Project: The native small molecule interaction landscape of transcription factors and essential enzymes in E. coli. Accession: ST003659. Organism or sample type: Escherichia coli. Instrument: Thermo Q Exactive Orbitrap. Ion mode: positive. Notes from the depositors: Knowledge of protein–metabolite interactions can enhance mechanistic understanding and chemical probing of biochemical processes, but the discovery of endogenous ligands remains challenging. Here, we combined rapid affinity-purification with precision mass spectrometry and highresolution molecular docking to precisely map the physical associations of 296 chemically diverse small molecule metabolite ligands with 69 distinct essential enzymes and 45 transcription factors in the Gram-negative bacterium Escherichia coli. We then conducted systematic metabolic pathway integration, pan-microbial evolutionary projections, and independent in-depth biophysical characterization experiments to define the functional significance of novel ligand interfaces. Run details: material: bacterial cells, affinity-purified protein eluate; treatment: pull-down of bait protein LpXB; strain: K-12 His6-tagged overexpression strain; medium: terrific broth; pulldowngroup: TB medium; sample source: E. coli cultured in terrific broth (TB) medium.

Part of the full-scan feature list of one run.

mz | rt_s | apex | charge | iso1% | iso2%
763.594 | 523 | 3.5e5 | - | - | -
644.507 | 523 | 3.4e5 | - | - | -
450.319 | 523 | 2.7e5 | - | - | -
421.272 | 523 | 2.4e5 | - | - | -
118.089 | 525 | 2.1e6 | - | - | -
518.311 | 525 | 2.2e5 | - | - | -
1432.485 | 525 | 1.7e5 | - | - | -
117.986 | 526 | 3.2e5 | - | - | -
317.209 | 527 | 9.4e5 | - | - | -
269.186 | 527 | 3.6e5 | - | - | -
118.020 | 528 | 3.2e5 | - | - | -
780.565 | 528 | 2.4e5 | - | - | -
118.157 | 529 | 2.1e6 | - | - | -
955.729 | 531 | 4.5e6 | 1 | 61 | 20
981.745 | 531 | 4.1e6 | 1 | 71 | 22
822.619 | 531 | 2.1e6 | 1 | 55 | -
848.635 | 531 | 1.8e6 | - | - | -
965.750 | 531 | 1.3e6 | - | - | -
939.734 | 531 | 1.3e6 | 1 | 70 | -
864.628 | 531 | 9.4e5 | - | - | -
839.618 | 531 | 7.1e5 | - | - | -
949.755 | 531 | 6.7e5 | - | - | -
118.171 | 531 | 2.8e5 | - | - | -
738.424 | 533 | 1.2e7 | 1 | 45 | 11
754.418 | 533 | 8.1e6 | 1 | 45 | -
501.392 | 534 | 1.3e7 | - | - | -
532.421 | 534 | 2.6e5 | - | - | -
240.222 | 535 | 2.8e5 | - | - | -
121.130 | 535 | 2.6e5 | - | - | -
118.089 | 536 | 2.1e6 | - | - | -
235.142 | 536 | 1.4e6 | - | - | -
533.397 | 536 | 1.4e6 | - | - | -
118.155 | 536 | 1.1e6 | - | - | -
503.399 | 536 | 6.2e5 | - | - | -
546.436 | 536 | 3.9e5 | - | - | -
269.185 | 536 | 3.6e5 | - | - | -
118.225 | 536 | 3.0e5 | - | - | -
970.747 | 537 | 4.3e5 | - | - | -
222.148 | 538 | 2.6e5 | - | - | -
471.410 | 540 | 2.3e5 | - | - | -
969.745 | 541 | 8.3e5 | - | - | -
121.130 | 541 | 3.2e5 | - | - | -
164.143 | 541 | 3.1e5 | - | - | -
118.156 | 542 | 2.2e6 | - | - | -
235.332 | 542 | 1.6e6 | - | - | -
501.406 | 543 | 5.2e5 | - | - | -
240.222 | 544 | 2.5e5 | - | - | -
1009.776 | 545 | 6.0e6 | 1 | 60 | 29
983.761 | 545 | 5.4e6 | 1 | 55 | 20
850.651 | 545 | 4.3e6 | 1 | 43 | -
876.667 | 545 | 3.9e6 | 1 | 52 | 20
993.782 | 545 | 2.8e6 | 1 | 74 | -
967.766 | 545 | 2.5e6 | 1 | 67 | -
866.646 | 545 | 2.0e6 | - | - | -
892.661 | 545 | 2.0e6 | 1 | 65 | -
140.104 | 545 | 1.8e6 | - | - | -
156.078 | 545 | 1.8e6 | - | - | -
977.787 | 545 | 1.8e6 | 1 | 57 | -
951.772 | 545 | 1.7e6 | 1 | 54 | -
957.745 | 545 | 9.6e5 | 1 | 42 | -
824.635 | 545 | 5.3e5 | - | - | -
118.020 | 547 | 3.5e5 | - | - | -
532.421 | 548 | 2.2e5 | - | - | -
238.246 | 549 | 7.9e5 | - | - | -
632.527 | 549 | 2.7e5 | - | - | -
178.158 | 550 | 5.3e5 | - | - | -
117.986 | 550 | 3.5e5 | - | - | -
768.539 | 550 | 1.8e5 | - | - | -
118.150 | 551 | 4.3e5 | - | - | -
161.136 | 551 | 3.7e5 | - | - | -
118.080 | 551 | 2.4e5 | - | - | -
118.088 | 552 | 1.8e6 | - | - | -
118.093 | 552 | 4.6e5 | - | - | -
530.442 | 552 | 3.6e5 | - | - | -
194.117 | 552 | 3.4e5 | - | - | -
471.397 | 553 | 2.8e5 | - | - | -
235.141 | 555 | 1.4e6 | - | - | -
998.779 | 556 | 3.5e5 | - | - | -
118.225 | 556 | 2.5e5 | - | - | -
121.130 | 557 | 2.3e5 | - | - | -
222.148 | 557 | 2.2e5 | - | - | -
249.253 | 558 | 3.3e5 | - | - | -
240.222 | 558 | 2.6e5 | - | - | -
751.557 | 558 | 2.3e5 | - | - | -
118.156 | 559 | 2.0e6 | - | - | -
258.217 | 560 | 4.4e5 | - | - | -
502.413 | 560 | 2.7e5 | - | - | -
735.563 | 560 | 2.1e5 | - | - | -
208.132 | 560 | 2.1e5 | - | - | -
156.078 | 566 | 2.3e6 | - | - | -
140.104 | 566 | 2.1e6 | - | - | -
118.089 | 566 | 2.0e6 | - | - | -
269.186 | 566 | 4.2e5 | - | - | -
1011.791 | 567 | 1.1e6 | - | - | -
278.252 | 572 | 3.4e5 | - | - | -
118.156 | 573 | 1.6e6 | - | - | -
118.157 | 577 | 1.9e6 | - | - | -
235.335 | 577 | 1.3e6 | - | - | -
421.272 | 577 | 3.7e5 | - | - | -
235.138 | 578 | 8.3e5 | - | - | -
249.253 | 578 | 2.8e5 | - | - | -
307.258 | 578 | 2.4e5 | - | - | -
518.311 | 578 | 1.8e5 | - | - | -
313.320 | 580 | 1.0e6 | - | - | -
121.130 | 582 | 2.6e5 | - | - | -
118.260 | 584 | 2.3e5 | - | - | -
487.404 | 585 | 3.8e5 | - | - | -
301.214 | 585 | 1.9e5 | - | - | -
156.078 | 592 | 2.5e6 | - | - | -
504.391 | 594 | 2.7e5 | - | - | -
